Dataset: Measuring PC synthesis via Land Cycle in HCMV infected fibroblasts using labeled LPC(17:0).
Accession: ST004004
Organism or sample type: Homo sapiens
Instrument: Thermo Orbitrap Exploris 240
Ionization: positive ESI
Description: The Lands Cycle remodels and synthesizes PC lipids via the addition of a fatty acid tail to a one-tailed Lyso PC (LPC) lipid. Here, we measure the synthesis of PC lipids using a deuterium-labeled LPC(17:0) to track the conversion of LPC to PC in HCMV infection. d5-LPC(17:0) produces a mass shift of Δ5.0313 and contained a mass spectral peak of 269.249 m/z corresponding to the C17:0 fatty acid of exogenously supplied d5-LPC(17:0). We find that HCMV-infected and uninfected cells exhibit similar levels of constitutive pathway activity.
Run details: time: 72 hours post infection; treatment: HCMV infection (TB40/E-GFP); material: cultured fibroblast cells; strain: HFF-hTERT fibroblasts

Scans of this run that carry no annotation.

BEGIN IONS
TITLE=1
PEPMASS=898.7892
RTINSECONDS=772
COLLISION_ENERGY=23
898.7914 100
611.5842 30
610.5807 19
601.5178 12
599.5018 10
597.5688 9
585.5688 8
584.5645 7
599.5837 6
596.5663 5
583.5533 4
613.5991 4
598.5804 4
582.5506 3
612.5942 3
628.5343 2
600.5060 2
602.5209 2
603.5326 2
625.5996 2
624.5945 1
570.5486 1
END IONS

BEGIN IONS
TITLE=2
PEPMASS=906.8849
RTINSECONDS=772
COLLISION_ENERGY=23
607.5581 100
606.5538 96
605.5433 92
619.5579 84
604.5382 61
593.5461 52
618.5555 49
102.1278 42
620.5707 35
355.0707 30
592.5381 28
429.0875 26
621.5737 20
580.5400 20
579.5311 18
594.5538 17
299.0618 16
581.5456 16
221.0851 14
591.5349 14
578.5243 13
415.0375 13
END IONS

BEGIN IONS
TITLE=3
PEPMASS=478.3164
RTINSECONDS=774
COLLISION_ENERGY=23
296.0816 100
215.8815 96
310.1161 77
92.9667 77
END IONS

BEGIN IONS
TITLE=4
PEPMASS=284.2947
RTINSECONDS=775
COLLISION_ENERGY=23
284.2945 100
END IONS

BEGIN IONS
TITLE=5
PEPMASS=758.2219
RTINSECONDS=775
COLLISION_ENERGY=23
299.0617 100
503.1074 48
429.0888 46
415.0369 38
355.0700 36
359.0285 35
281.0505 24
239.0945 18
221.0850 13
184.0734 12
149.0452 10
167.0554 8
758.2184 8
225.0434 8
295.1017 7
341.0187 6
700.1347 4
83.0290 4
362.1399 4
270.1344 4
349.9542 3
105.9380 3
END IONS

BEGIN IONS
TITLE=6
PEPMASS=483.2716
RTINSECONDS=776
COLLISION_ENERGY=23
399.1779 100
467.3576 66
133.0860 61
107.9671 57
89.0598 53
327.2022 52
412.3630 35
355.0404 31
END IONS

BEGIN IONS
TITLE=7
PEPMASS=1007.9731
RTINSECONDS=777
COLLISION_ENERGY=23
137.7101 100
205.5498 95
201.4651 89
116.1519 86
357.0098 86
136.3266 85
END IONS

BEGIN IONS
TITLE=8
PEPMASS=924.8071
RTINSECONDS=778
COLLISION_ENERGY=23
924.8076 100
637.5999 12
636.5964 8
611.5845 7
625.6004 6
610.5809 5
624.5961 5
639.6150 5
638.6113 4
582.5500 4
596.5637 3
583.5515 3
597.5679 3
609.5660 3
608.5660 2
623.5861 2
650.6164 1
654.5486 1
622.5822 1
628.5338 1
651.6172 1
585.5745 1
END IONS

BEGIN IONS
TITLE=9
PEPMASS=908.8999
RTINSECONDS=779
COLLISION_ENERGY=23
102.1276 100
908.8934 5
355.0714 2
END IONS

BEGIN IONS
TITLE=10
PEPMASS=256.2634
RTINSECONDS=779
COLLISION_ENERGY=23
256.2633 100
256.1861 1
END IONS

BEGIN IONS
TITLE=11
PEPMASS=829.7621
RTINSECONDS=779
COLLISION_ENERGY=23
829.7618 100
END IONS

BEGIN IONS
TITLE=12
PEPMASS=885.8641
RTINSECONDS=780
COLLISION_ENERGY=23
598.5809 100
584.5656 55
601.5161 28
570.5508 17
612.5963 14
629.5451 12
615.5312 11
579.5355 7
607.5635 6
593.5510 5
END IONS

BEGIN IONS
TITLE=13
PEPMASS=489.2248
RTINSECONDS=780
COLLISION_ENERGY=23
489.2252 100
377.1870 3
433.2504 2
202.0655 2
418.9950 2
315.8777 1
219.1822 1
477.4150 1
END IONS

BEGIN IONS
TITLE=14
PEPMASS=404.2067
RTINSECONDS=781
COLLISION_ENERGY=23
202.0657 100
404.2070 88
50.0007 57
388.7218 57
143.0099 56
217.8999 55
177.0727 54
264.3202 52
190.1987 52
341.1440 49
END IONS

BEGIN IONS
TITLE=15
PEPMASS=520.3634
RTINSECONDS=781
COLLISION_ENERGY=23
240.7843 100
259.2111 90
56.0782 84
END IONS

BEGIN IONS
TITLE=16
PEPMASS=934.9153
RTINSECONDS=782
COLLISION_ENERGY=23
102.1277 100
867.7748 3
END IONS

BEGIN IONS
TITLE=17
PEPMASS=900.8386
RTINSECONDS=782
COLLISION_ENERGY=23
601.5165 100
603.5331 79
563.5388 59
615.5717 32
627.5349 13
602.5219 10
600.5064 10
599.5030 9
549.5253 9
604.5411 5
263.2373 4
131.8518 4
883.7692 4
879.4338 3
641.5508 3
174.1660 3
109.0070 3
END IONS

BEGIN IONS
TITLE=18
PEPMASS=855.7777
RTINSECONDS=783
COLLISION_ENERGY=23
855.7770 100
END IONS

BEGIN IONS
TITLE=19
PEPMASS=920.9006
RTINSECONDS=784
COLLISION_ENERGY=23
102.1277 100
633.5765 81
621.5739 72
606.5505 66
635.5885 61
607.5570 58
634.5844 39
618.5532 38
835.9808 38
673.4420 34
619.5582 34
108.9683 30
724.8166 28
204.8229 28
END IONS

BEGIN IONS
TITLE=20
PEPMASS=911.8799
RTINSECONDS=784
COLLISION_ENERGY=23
624.5967 100
596.5653 41
612.5970 34
584.5667 25
610.5820 22
638.6136 15
598.5816 13
570.5485 12
582.5514 7
641.5472 7
626.6144 7
627.5301 6
803.0450 3
322.6855 3
539.7539 3
273.8367 3
568.5344 3
123.9289 2
END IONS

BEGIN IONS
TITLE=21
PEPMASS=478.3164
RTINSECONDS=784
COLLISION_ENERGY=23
466.6377 100
52.5589 93
58.2983 92
52.3580 90
278.0581 90
115.1968 89
246.6005 85
298.4163 83
85.8695 79
56.3812 78
256.9691 78
90.3730 73
END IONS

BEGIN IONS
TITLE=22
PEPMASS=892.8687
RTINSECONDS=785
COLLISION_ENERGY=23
605.5500 100
102.1279 47
597.4891 33
712.6265 32
591.5322 32
587.9958 29
691.8078 28
188.7783 28
587.6580 28
316.3022 25
END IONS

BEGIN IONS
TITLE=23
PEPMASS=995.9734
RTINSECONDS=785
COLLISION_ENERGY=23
911.8036 100
731.7769 69
305.1277 68
704.2249 65
907.7690 63
308.7865 62
584.2174 62
618.5520 60
END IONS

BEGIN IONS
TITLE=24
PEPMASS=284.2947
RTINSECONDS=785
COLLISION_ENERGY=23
284.2946 100
END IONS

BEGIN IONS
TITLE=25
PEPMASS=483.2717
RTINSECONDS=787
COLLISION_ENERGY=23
399.1772 100
467.3586 73
107.9664 34
89.0595 28
180.0550 25
64.9773 24
208.1232 22
112.1360 22
82.8927 21
END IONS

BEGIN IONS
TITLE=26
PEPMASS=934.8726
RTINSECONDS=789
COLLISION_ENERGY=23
102.1276 100
635.5877 7
647.5892 7
634.5819 6
646.5874 6
633.5768 4
592.5389 4
649.6038 3
606.5541 3
593.5405 3
632.5707 2
607.5560 2
579.5240 2
END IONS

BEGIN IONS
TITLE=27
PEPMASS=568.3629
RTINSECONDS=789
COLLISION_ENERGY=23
202.0657 100
437.1248 92
390.8646 85
483.2747 83
215.0999 74
220.9205 69
154.8759 67
167.8783 65
190.1989 64
326.6829 62
69.0910 62
END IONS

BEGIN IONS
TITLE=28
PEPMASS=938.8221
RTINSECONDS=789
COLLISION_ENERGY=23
938.8228 100
651.6168 8
597.5683 5
650.6127 5
639.6169 4
638.6110 4
653.6306 4
596.5637 3
625.5989 3
102.1277 2
582.5496 2
611.5861 2
623.5840 2
622.5831 1
624.5977 1
494.3921 1
289.2715 1
169.0368 1
359.8273 1
583.5533 1
294.7552 1
603.2797 1
END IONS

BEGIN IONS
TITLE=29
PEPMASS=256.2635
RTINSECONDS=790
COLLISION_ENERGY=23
256.2632 100
END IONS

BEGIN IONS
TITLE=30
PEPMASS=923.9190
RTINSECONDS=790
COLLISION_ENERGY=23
102.1276 100
103.1311 10
855.7784 5
END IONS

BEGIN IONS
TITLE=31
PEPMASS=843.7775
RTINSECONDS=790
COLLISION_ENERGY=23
843.7769 100
551.5389 1
END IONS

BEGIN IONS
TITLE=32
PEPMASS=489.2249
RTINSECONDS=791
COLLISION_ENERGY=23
489.2251 100
433.2503 3
400.9834 1
377.1884 1
418.9960 1
97.1193 1
104.0284 1
204.8316 1
81.9052 1
92.0590 1
114.0998 1
317.2711 1
115.8569 1
408.7229 1
END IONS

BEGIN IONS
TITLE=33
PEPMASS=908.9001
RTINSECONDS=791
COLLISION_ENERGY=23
607.5592 100
102.1278 97
606.5521 64
828.4495 38
357.0687 37
456.3993 35
326.3130 35
620.5693 34
286.3300 30
236.7380 30
END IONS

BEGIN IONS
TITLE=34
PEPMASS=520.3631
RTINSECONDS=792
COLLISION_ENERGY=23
114.9002 100
121.8974 97
105.0140 96
162.1765 96
113.0519 94
END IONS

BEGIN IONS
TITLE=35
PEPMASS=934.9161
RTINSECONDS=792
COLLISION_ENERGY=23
102.1277 100
635.5891 30
647.5908 21
646.5833 17
634.5858 16
621.5744 13
649.6046 13
648.6010 13
633.5786 11
579.5259 10
636.5966 8
605.5458 6
593.5436 6
632.5707 6
660.5992 6
512.2168 6
576.5135 6
619.5594 6
662.6221 6
127.9460 6
816.1778 5
116.9602 5
END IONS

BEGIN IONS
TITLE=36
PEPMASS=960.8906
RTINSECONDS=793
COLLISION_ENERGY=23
102.1277 100
661.6034 6
675.6205 4
660.6021 3
604.5389 3
674.6183 2
673.6073 2
576.5095 2
END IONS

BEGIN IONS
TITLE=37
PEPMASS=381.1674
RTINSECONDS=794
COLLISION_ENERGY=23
381.1672 100
381.2981 8
381.3564 2
380.3525 2
END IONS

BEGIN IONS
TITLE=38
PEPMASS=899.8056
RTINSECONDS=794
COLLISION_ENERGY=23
899.8035 100
612.5976 18
602.5209 14
584.5667 11
600.5065 11
601.5174 10
598.5826 4
599.5040 4
604.5391 2
603.5312 2
882.7578 2
607.5687 2
629.5461 2
616.4281 1
210.8182 1
330.8418 1
570.5502 1
585.5232 1
END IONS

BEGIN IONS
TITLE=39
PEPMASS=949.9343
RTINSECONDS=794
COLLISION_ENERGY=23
102.1277 100
103.1309 14
END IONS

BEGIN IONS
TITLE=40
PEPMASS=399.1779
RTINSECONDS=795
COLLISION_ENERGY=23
399.1776 100
134.1173 2
116.1069 1
380.3520 1
381.3554 1
END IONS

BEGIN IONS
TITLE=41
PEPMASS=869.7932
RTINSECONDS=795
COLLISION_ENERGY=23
869.7927 100
END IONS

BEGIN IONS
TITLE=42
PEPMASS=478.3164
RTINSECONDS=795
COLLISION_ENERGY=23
81.3099 100
79.3328 96
59.2640 92
52.0806 85
115.6704 84
58.4421 82
53.1063 80
END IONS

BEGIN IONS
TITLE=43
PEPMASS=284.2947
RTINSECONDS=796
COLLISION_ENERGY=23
284.2945 100
END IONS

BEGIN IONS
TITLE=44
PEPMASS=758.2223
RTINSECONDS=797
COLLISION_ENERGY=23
299.0618 100
429.0881 55
503.1071 54
355.0699 51
359.0284 43
415.0361 36
281.0511 34
239.0957 17
221.0852 16
184.0738 14
167.0560 12
295.1032 10
341.0183 10
149.0452 9
202.0887 8
225.0435 7
758.2213 5
369.1218 5
597.4794 4
85.0441 4
381.1554 4
157.9342 4
END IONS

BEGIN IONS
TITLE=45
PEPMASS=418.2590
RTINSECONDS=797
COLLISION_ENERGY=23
51.0496 100
244.0897 77
159.1645 76
63.0274 71
END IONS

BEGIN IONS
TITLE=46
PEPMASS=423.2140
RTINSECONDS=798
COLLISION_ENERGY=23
423.2139 100
89.0597 3
133.0858 2
162.8009 1
300.7799 1
311.1888 1
281.0717 1
92.0559 1
62.0142 1
END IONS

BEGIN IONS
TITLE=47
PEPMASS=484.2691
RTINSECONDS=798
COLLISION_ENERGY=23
484.2749 100
399.1777 20
202.0890 11
89.0598 8
467.3555 8
107.9664 8
352.3663 8
221.2155 6
147.8159 6
229.2171 6
464.4170 6
67.0639 5
177.0046 5
120.0579 5
130.0320 5
100.0525 5
END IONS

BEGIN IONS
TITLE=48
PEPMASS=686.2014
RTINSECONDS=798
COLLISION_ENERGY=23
431.0869 100
429.0890 48
430.0896 40
355.0698 28
357.0670 24
356.0690 24
361.0254 24
359.0281 21
686.2017 20
221.0841 16
239.0950 15
360.0296 10
299.0611 9
73.0468 9
225.0425 8
240.0973 8
202.0655 8
643.5884 7
491.0564 6
282.1091 5
258.1108 5
101.0353 5
END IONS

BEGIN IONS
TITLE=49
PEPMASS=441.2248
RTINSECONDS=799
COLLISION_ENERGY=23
441.2245 100
202.0658 1
90.1163 1
57.0729 1
END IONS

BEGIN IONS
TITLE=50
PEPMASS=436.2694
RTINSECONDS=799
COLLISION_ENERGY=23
202.0658 100
373.2877 57
120.5754 55
72.6038 55
63.7919 54
164.2330 53
176.6436 51
66.2896 51
139.7145 49
END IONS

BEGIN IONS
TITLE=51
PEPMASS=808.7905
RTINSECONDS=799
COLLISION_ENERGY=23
808.8018 100
102.1279 36
441.9770 32
553.0397 26
680.3398 24
316.0519 23
612.1661 20
122.0366 19
END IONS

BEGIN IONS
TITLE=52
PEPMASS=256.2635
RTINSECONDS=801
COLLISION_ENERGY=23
256.2632 100
256.1854 1
END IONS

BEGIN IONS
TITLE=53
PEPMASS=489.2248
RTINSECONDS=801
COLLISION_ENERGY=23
489.2253 100
433.2492 2
377.1893 2
145.8827 1
418.9972 1
420.4831 1
72.8777 1
317.1859 1
369.7661 1
152.1184 1
END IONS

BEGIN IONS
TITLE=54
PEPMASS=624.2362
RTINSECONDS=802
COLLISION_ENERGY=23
202.0657 100
436.1599 71
498.7346 60
501.3262 57
220.2791 51
609.2563 50
END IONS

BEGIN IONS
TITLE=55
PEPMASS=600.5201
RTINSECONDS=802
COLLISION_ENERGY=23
202.0889 100
415.2549 74
309.2195 59
267.9990 58
172.8042 52
104.9843 46
END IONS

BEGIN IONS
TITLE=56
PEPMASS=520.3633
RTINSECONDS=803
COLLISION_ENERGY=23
212.1004 100
66.9407 97
299.0613 92
470.2371 89
405.0970 88
90.1264 84
END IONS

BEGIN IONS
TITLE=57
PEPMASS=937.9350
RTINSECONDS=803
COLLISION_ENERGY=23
102.1276 100
103.1309 8
END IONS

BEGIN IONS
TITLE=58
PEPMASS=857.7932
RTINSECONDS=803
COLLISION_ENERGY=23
857.7929 100
565.5543 1
END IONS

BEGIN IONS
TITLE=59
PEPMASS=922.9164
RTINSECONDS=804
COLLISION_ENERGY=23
102.1278 100
559.8168 48
324.3843 41
176.9673 41
308.1393 40
146.8987 39
558.1215 38
129.9377 38
507.2872 37
162.9181 36
320.1557 36
END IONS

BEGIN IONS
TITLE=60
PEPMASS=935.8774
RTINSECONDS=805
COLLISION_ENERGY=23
102.1276 100
648.6041 34
662.6174 14
580.5375 11
647.5955 10
552.5110 9
551.5077 8
661.6154 7
103.1312 7
584.1666 7
564.4974 7
454.1125 5
END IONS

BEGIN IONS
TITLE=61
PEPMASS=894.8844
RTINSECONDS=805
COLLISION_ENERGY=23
597.4869 100
599.5060 32
607.5656 20
224.0639 20
195.0876 18
694.6322 17
131.9917 16
END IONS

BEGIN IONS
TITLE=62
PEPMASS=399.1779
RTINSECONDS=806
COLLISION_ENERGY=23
399.1775 100
134.1175 2
380.3525 1
381.3559 1
116.1071 1
END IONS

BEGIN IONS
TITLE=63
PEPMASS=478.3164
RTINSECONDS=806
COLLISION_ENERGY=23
74.2910 100
225.8012 100
60.1379 97
82.7951 92
187.9263 92
103.8920 91
452.6053 88
54.5993 86
84.4988 84
113.7975 84
95.2672 82
96.2477 81
END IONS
